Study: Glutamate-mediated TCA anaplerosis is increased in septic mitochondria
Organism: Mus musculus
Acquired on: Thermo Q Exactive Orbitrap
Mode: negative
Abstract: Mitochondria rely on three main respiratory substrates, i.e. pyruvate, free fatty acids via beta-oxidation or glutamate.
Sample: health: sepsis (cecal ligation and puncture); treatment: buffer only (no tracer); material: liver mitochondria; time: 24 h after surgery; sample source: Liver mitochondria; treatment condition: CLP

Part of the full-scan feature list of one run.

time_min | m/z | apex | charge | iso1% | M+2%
21.24 | 84.991 | 2.4e5 | - | - | -
21.26 | 340.306 | 2.0e5 | - | - | -
21.28 | 214.182 | 3.2e6 | - | - | -
21.33 | 375.280 | 2.4e5 | 1 | 21 | 34
21.34 | 168.067 | 3.3e5 | - | - | -
21.39 | 399.324 | 1.2e6 | - | - | -
21.39 | 339.303 | 9.4e5 | - | - | -
21.39 | 621.039 | 7.6e5 | 1 | 18 | 5
21.39 | 119.035 | 2.0e5 | - | - | -
21.40 | 214.146 | 3.0e5 | - | - | -
21.42 | 806.130 | 2.0e6 | 1 | 31 | 7
21.42 | 391.573 | 5.3e5 | 2 | 28 | -
21.42 | 400.328 | 2.8e5 | - | - | -
21.42 | 806.632 | 2.0e5 | - | - | -
21.43 | 119.035 | 2.1e5 | - | - | -
21.44 | 828.112 | 1.8e5 | - | - | -
21.45 | 357.313 | 3.2e5 | 1 | 21 | -
21.50 | 227.130 | 2.8e5 | 1 | 13 | -
21.50 | 119.035 | 2.0e5 | - | - | -
21.50 | 495.103 | 4.8e5 | 2 | 37 | -
21.50 | 745.087 | 2.4e5 | 1 | 27 | -
21.51 | 241.107 | 2.5e6 | - | - | -
21.52 | 197.119 | 7.3e5 | 1 | 14 | -
21.53 | 744.084 | 9.4e5 | - | - | -
21.54 | 303.139 | 2.3e5 | 1 | 14 | -
21.54 | 766.065 | 2.2e5 | - | - | -
21.55 | 103.040 | 3.2e6 | - | - | -
21.55 | 139.077 | 7.9e5 | 1 | 9 | -
21.56 | 371.540 | 6.2e5 | 2 | 31 | -
21.58 | 652.048 | 2.8e5 | 1 | 19 | -
21.59 | 499.414 | 7.4e5 | 1 | 37 | 6
21.64 | 103.040 | 3.1e6 | - | - | -
21.64 | 75.009 | 7.3e5 | - | - | -
21.65 | 728.152 | 1.8e6 | 1 | 25 | 3
21.66 | 750.134 | 4.0e5 | 1 | 29 | -
21.68 | 323.110 | 1.1e6 | 1 | 14 | -
21.68 | 127.015 | 7.8e5 | - | - | -
21.68 | 89.025 | 5.0e5 | - | - | -
21.68 | 405.113 | 3.1e5 | - | - | -
21.70 | 423.199 | 7.8e5 | 1 | 20 | -
